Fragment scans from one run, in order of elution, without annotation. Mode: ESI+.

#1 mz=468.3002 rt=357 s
dominant: 184.070. intermediate: 104.105, 105.033, 109.099, 124.998, 163.072, 285.236, 468.299. minor: 86.096, 123.076, 185.075, 261.105, 341.124, 450.288.

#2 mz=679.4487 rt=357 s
dominant: 679.450. intermediate: 337.098, 365.129. minor: 149.058, 199.145, 335.216, 338.102, 363.114, 365.223, 366.133, 367.160, 367.204, 368.209, 677.436.

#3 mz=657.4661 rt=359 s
dominant: 337.097, 338.101, 339.105, 340.107. intermediate: 149.057, 227.125, 469.038, 469.230, 619.212. minor: 189.110, 334.093, 347.176, 397.216, 620.218.

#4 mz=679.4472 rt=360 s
dominant: 337.098, 365.128, 679.447. intermediate: 149.056, 283.021, 338.102, 365.189, 365.223, 366.133. minor: 363.116, 363.207, 367.139, 555.233, 677.430.

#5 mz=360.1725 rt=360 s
dominant: 105.032, 121.026, 149.056. intermediate: 79.054, 91.052, 106.032, 107.048, 117.068, 125.092, 150.058, 163.070, 179.066, 201.142. minor: 145.098.

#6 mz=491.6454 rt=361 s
dominant: 105.031, 149.056, 334.089. intermediate: 215.018, 285.058, 335.092, 371.072, 389.083, 475.096. minor: 150.060, 197.008, 267.048, 476.099.

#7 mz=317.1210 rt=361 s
dominant: 105.031, 149.057. intermediate: 150.060. minor: 106.035.

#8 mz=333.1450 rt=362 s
dominant: 149.056. intermediate: 105.031, 150.059.

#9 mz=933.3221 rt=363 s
dominant: 619.211, 620.214. intermediate: 469.037, 621.213, 637.221. minor: 638.225.

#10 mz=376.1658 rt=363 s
dominant: 149.056. intermediate: 105.031, 150.059.

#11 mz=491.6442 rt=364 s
dominant: 105.031, 149.056, 334.088. intermediate: 215.017, 285.057, 335.091, 371.071, 389.080, 475.095, 476.098. minor: 150.059, 197.007, 267.047.

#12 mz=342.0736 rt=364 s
dominant: 105.031, 149.056. intermediate: 95.047, 150.980, 163.071, 212.979, 238.994, 283.020. minor: 106.035, 168.990, 176.995, 195.006, 230.987, 265.006.

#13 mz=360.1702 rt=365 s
dominant: 149.056. intermediate: 105.031, 150.059.

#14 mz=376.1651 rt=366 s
dominant: 149.056. intermediate: 105.031, 150.059.

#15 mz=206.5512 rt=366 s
dominant: 105.033, 178.997, 197.007. intermediate: 77.038, 95.048, 106.038, 150.977, 160.985, 179.997. minor: 117.000, 168.992, 200.999.

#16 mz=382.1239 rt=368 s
dominant: 105.032, 149.056, 382.126. intermediate: 93.068, 123.078, 125.093, 150.059, 197.004, 209.049, 215.017, 259.080, 285.057, 379.231.

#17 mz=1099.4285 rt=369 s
dominant: 1099.428. intermediate: 1039.408, 1040.412. minor: 417.230, 477.251, 478.252, 537.268, 538.271, 597.289, 598.298, 919.365, 979.388, 980.393, 1041.413.

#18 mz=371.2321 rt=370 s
dominant: 97.098, 125.093, 149.055, 245.062, 371.233. intermediate: 83.083, 105.032, 107.083, 109.099, 127.108, 135.077, 189.107, 227.053, 263.071.

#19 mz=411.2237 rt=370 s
dominant: 411.224. intermediate: 105.031, 149.054. minor: 105.068, 107.080, 133.061, 151.107, 163.070, 215.011, 391.293, 395.283.

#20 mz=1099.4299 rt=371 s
dominant: 1099.427. intermediate: 1039.409. minor: 417.229, 477.249, 478.252, 537.270, 538.274, 597.291, 859.354, 919.366, 979.387, 980.393, 1040.412, 1041.414.

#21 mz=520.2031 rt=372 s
dominant: 149.055. intermediate: 105.031, 150.059, 184.068, 193.080.

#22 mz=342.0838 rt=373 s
dominant: 105.030, 163.070. intermediate: 121.024, 149.056, 164.074, 178.996, 197.007, 215.017, 285.057. minor: 106.034, 267.047, 340.244.

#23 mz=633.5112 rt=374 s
dominant: 149.056, 279.223, 281.239, 299.250. intermediate: 111.114, 141.123, 155.138, 245.219, 253.246, 263.229, 282.243, 297.236, 300.253, 337.096.

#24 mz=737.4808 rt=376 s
dominant: 737.482. minor: 157.096, 227.122, 365.134, 421.199, 614.260, 615.263, 674.283, 675.277, 734.302, 734.431, 735.302, 735.412, 735.466.

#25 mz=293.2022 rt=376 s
dominant: 151.107, 293.203. intermediate: 95.046, 152.110. minor: 81.032, 93.066, 95.084, 105.067, 109.098, 131.081, 149.092, 163.106, 165.123, 215.016.

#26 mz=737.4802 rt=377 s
dominant: 737.482. minor: 125.090, 337.096, 421.171, 423.188, 423.223, 614.258, 673.279, 674.281, 675.283, 734.297, 735.303, 735.410, 735.462.

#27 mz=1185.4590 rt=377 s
dominant: 1185.461. intermediate: 1125.443. minor: 443.245, 444.248, 563.285, 564.288, 624.309, 684.327, 1005.406, 1065.422, 1066.431, 1067.428, 1126.448, 1127.451.

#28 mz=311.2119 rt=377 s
dominant: 105.030, 149.055. intermediate: 293.201. minor: 140.989.

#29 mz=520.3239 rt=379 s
dominant: 184.067. intermediate: 104.104, 520.323. minor: 124.996, 163.070, 185.071, 502.312.

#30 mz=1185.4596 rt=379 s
dominant: 1185.460. intermediate: 1125.443, 1126.440. minor: 444.244, 503.265, 563.288, 564.288, 623.304, 684.326, 1005.395, 1065.425, 1066.427, 1127.440, 1128.464.

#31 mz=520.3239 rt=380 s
dominant: 184.067. intermediate: 104.104, 520.323. minor: 86.095, 124.996, 163.070, 185.071.

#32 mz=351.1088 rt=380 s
dominant: 351.109. intermediate: 121.099, 133.098, 151.109, 215.016. minor: 105.031, 137.090, 149.053, 161.129, 179.138, 197.006, 311.185, 329.191, 349.223.

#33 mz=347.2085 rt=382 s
dominant: 119.045, 149.055, 163.070, 347.208. intermediate: 105.030, 150.058, 164.073. minor: 91.052, 106.035, 120.048, 215.016.

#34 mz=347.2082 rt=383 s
dominant: 119.045, 149.055, 163.070, 347.207. intermediate: 105.030, 164.074. minor: 91.052, 95.083, 150.059.

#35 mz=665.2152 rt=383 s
dominant: 337.093, 351.109. intermediate: 338.097, 352.112. minor: 347.207, 348.212, 663.411.

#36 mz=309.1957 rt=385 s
dominant: 193.116. intermediate: 123.040, 194.119. minor: 165.122, 179.101.

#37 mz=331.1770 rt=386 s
dominant: 149.055. intermediate: 105.030, 150.058, 163.070. minor: 119.045.

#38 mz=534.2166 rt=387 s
dominant: 149.055. intermediate: 105.031, 150.058, 193.080.

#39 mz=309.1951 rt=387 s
dominant: 165.086. intermediate: 109.061, 149.054, 166.089, 179.101, 193.116. minor: 105.030, 123.041, 151.109, 165.122, 263.192, 291.187.

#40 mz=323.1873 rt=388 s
dominant: 136.995. intermediate: 109.001, 155.005. minor: 211.066.

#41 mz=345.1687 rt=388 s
dominant: 105.030, 163.070, 289.108, 345.168. intermediate: 215.036, 233.046. minor: 106.033, 290.111, 343.236.

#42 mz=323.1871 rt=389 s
dominant: 136.995. intermediate: 109.001, 155.005.

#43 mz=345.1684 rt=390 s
dominant: 105.030, 163.070, 289.108, 345.169. intermediate: 106.034, 233.047. minor: 95.047, 95.084, 133.094, 164.073, 215.035, 290.110, 343.233.

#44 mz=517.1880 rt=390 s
dominant: 149.054. intermediate: 104.104, 105.030, 150.059, 459.230. minor: 113.055, 146.975, 193.079, 313.261, 460.237, 515.278.

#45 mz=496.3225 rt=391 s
dominant: 184.067. intermediate: 104.103, 496.323. minor: 86.094, 124.996, 185.070, 313.263, 478.312.

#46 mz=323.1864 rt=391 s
dominant: 98.981, 136.995, 138.974, 156.984. intermediate: 110.980. minor: 109.000, 155.005, 213.044.

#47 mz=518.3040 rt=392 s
dominant: 104.103, 459.232. intermediate: 86.094, 146.977, 149.054, 184.067, 313.263, 460.234, 478.313, 515.286, 518.305. minor: 314.266, 461.236, 516.291.

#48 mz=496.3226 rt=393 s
dominant: 184.067. intermediate: 104.104, 496.323. minor: 86.094, 124.995, 185.070, 313.263.

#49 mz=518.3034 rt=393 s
dominant: 184.066, 459.234. intermediate: 104.103, 146.976, 149.055, 313.261, 460.239, 515.285, 518.301. minor: 124.996, 125.091, 163.069, 348.094, 515.333.

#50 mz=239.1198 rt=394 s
dominant: 105.030. intermediate: 95.047, 106.034, 163.069, 215.015. minor: 77.036, 164.074, 237.175.

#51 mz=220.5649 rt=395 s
dominant: 105.031, 178.995, 197.004, 215.014. intermediate: 77.036, 95.045, 150.977, 160.984, 168.988. minor: 106.034, 151.980, 198.007, 216.021, 217.068.

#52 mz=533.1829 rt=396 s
dominant: 105.030, 163.069, 362.115, 503.120. intermediate: 106.033, 164.072, 215.015, 363.117, 399.097, 504.123, 521.129. minor: 197.005, 359.067, 505.126.

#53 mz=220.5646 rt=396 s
dominant: 105.031, 178.996, 197.004, 215.015. intermediate: 95.046, 150.978, 160.985. minor: 77.037, 116.996, 168.986, 198.007, 212.974, 216.015.

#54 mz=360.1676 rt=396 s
dominant: 105.030, 163.069. intermediate: 164.072, 197.005, 215.015. minor: 106.033, 178.995.

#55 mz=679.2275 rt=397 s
dominant: 337.092, 365.123. intermediate: 338.096, 366.126.

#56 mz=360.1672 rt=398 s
dominant: 105.030, 163.069. intermediate: 164.073, 215.014. minor: 106.033, 178.995, 197.005.

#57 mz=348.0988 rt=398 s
dominant: 105.030, 149.055, 215.015. intermediate: 106.035, 163.071, 164.071, 173.124, 178.996, 197.004, 241.032. minor: 95.047, 105.068, 159.110, 216.018.

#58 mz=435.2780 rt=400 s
dominant: 155.064. intermediate: 89.056, 111.040, 145.117, 156.068, 157.079, 163.127, 173.074, 217.099, 317.183. minor: 101.093, 107.067, 261.121.

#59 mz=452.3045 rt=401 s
dominant: 155.065, 163.127. intermediate: 89.057, 111.040, 145.116, 157.080, 173.073, 217.099, 255.149, 261.123, 317.183. minor: 101.092, 107.066, 156.068.

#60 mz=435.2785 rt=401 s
dominant: 155.064. intermediate: 89.057, 111.040, 145.117, 156.067, 157.080, 163.126, 173.074, 217.099, 317.185. minor: 101.092, 107.066, 113.055.

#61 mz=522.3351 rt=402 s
dominant: 184.066. intermediate: 104.103, 522.336. minor: 124.996, 185.069, 339.276.

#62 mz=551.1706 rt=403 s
dominant: 149.054. intermediate: 105.030, 150.057. minor: 193.079.

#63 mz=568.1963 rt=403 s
dominant: 149.054. intermediate: 105.029, 150.058, 193.078.

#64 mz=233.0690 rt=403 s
dominant: 105.030, 178.995, 197.005, 215.014. intermediate: 95.045, 160.985. minor: 77.037, 106.034, 198.008, 216.017.

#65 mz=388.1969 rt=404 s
dominant: 105.030, 163.069. minor: 149.055, 201.141.

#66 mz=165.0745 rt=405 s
dominant: 105.031. intermediate: 77.037, 95.046, 106.034.

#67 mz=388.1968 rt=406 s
dominant: 105.029, 163.069. intermediate: 164.074. minor: 106.036, 165.078.

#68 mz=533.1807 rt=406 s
dominant: 105.030, 163.069, 362.114, 399.096, 503.119. intermediate: 164.072, 215.014, 301.098, 363.117, 381.087, 400.100, 504.123, 521.129, 522.132.

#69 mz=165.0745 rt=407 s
dominant: 95.046, 105.031. intermediate: 77.037, 106.034. minor: 96.050.

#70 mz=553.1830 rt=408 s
dominant: 553.183. intermediate: 149.054, 333.081, 431.151. minor: 105.030, 106.044, 125.092, 163.069, 164.074, 227.120, 233.068, 334.083, 362.109, 432.154.

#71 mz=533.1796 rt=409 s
dominant: 105.029, 163.069, 362.113, 399.095, 503.118, 521.128. intermediate: 164.072, 215.014, 301.097, 319.036, 381.086, 400.099, 504.122, 522.130.

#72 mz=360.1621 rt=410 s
dominant: 105.028, 163.067. intermediate: 164.070, 215.012. minor: 106.032, 197.002.

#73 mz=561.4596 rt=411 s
dominant: 561.460. intermediate: 89.056, 109.097, 121.058, 133.079, 247.194, 419.368, 543.451, 559.354. minor: 95.081, 177.106, 293.235, 307.247, 391.339.

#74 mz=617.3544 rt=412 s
dominant: 89.055, 121.058, 133.078, 177.101, 247.192. intermediate: 102.062, 124.074, 146.085, 147.072, 165.082, 291.215, 407.181, 451.205, 539.974.

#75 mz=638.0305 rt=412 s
dominant: 89.055, 121.058, 133.078, 177.102, 247.192. intermediate: 102.062, 124.074, 144.069, 165.081, 166.080, 291.215, 337.186, 407.180, 451.204.

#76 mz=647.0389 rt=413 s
dominant: 89.055, 121.058, 133.078, 177.102, 247.191. intermediate: 102.062, 124.074, 144.068, 146.087, 165.081, 291.216, 407.181, 451.204, 495.228.

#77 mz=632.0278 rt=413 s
dominant: 89.055, 121.058, 133.078, 177.102, 247.191. intermediate: 102.062, 124.073, 147.072, 165.082, 291.215, 337.186, 407.181, 451.205, 495.226.

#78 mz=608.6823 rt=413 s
dominant: 89.055, 121.057, 133.078, 177.101, 247.192, 605.391. intermediate: 102.062, 124.073, 144.069, 166.081, 291.214, 407.181, 451.205, 495.229.

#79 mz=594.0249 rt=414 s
dominant: 89.058, 121.062, 133.082, 177.107, 247.199. intermediate: 102.065, 124.077, 144.073, 147.076, 166.086, 291.224, 407.193, 451.218, 495.242.

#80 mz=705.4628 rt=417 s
dominant: 89.062, 133.088, 177.115, 247.210, 291.237, 702.428, 702.930. intermediate: 102.070, 121.067, 124.083, 147.083, 155.102, 165.094, 703.432.

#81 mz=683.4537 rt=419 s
dominant: 89.063, 121.068, 133.089, 177.117, 247.212, 291.240, 680.420, 680.922, 681.425. intermediate: 102.071, 124.084, 147.084, 155.104, 165.095.

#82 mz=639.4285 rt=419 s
dominant: 89.063, 121.068, 133.089, 177.117, 247.212, 291.240, 636.393, 636.894, 637.396. intermediate: 102.071, 124.084, 147.084, 155.104, 165.096.

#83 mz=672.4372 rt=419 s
dominant: 89.063, 133.089, 177.116, 247.212, 291.239, 451.243. intermediate: 121.068, 144.081, 147.085, 165.096, 166.096, 248.216, 407.215, 495.270.

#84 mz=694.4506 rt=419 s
dominant: 89.063, 133.089, 177.117, 247.212, 291.239, 451.243. intermediate: 121.068, 144.081, 147.085, 165.095, 166.095, 407.217, 495.270, 669.398.

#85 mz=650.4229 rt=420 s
dominant: 89.063, 133.089, 177.117, 247.213, 291.240, 407.215, 451.243. intermediate: 121.068, 144.081, 147.084, 165.096, 166.095, 221.144, 495.270.

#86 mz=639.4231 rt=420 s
dominant: 89.062, 133.089, 247.212, 636.392, 636.894. intermediate: 102.071, 121.068, 124.084, 144.081, 147.085, 165.095, 177.116, 291.240, 637.396.

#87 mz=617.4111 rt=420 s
dominant: 89.062, 121.068, 133.089, 247.212, 614.378, 614.880. intermediate: 102.070, 124.084, 147.084, 165.095, 177.117, 291.239, 451.242, 615.382.

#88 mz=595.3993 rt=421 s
dominant: 89.062, 121.068, 133.089, 247.212, 592.364, 592.866, 593.367. intermediate: 102.071, 124.084, 147.084, 165.095, 177.117, 291.240, 451.242.

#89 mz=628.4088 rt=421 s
dominant: 89.063, 121.068, 133.089, 177.117, 247.212, 291.240, 407.214, 451.242. intermediate: 144.081, 147.085, 165.095, 166.095, 495.269, 603.357.

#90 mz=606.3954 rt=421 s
dominant: 89.063, 121.068, 133.089, 177.117, 247.212, 291.239, 407.214, 451.241. intermediate: 144.081, 147.084, 165.095, 166.095, 495.270, 581.343.

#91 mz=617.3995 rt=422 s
dominant: 89.062, 121.068, 133.089, 247.211, 614.376, 614.879, 615.380. intermediate: 124.084, 144.081, 147.084, 165.095, 177.116, 291.239, 451.242.

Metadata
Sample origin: Homo sapiens
Instrument: maXis
Preparation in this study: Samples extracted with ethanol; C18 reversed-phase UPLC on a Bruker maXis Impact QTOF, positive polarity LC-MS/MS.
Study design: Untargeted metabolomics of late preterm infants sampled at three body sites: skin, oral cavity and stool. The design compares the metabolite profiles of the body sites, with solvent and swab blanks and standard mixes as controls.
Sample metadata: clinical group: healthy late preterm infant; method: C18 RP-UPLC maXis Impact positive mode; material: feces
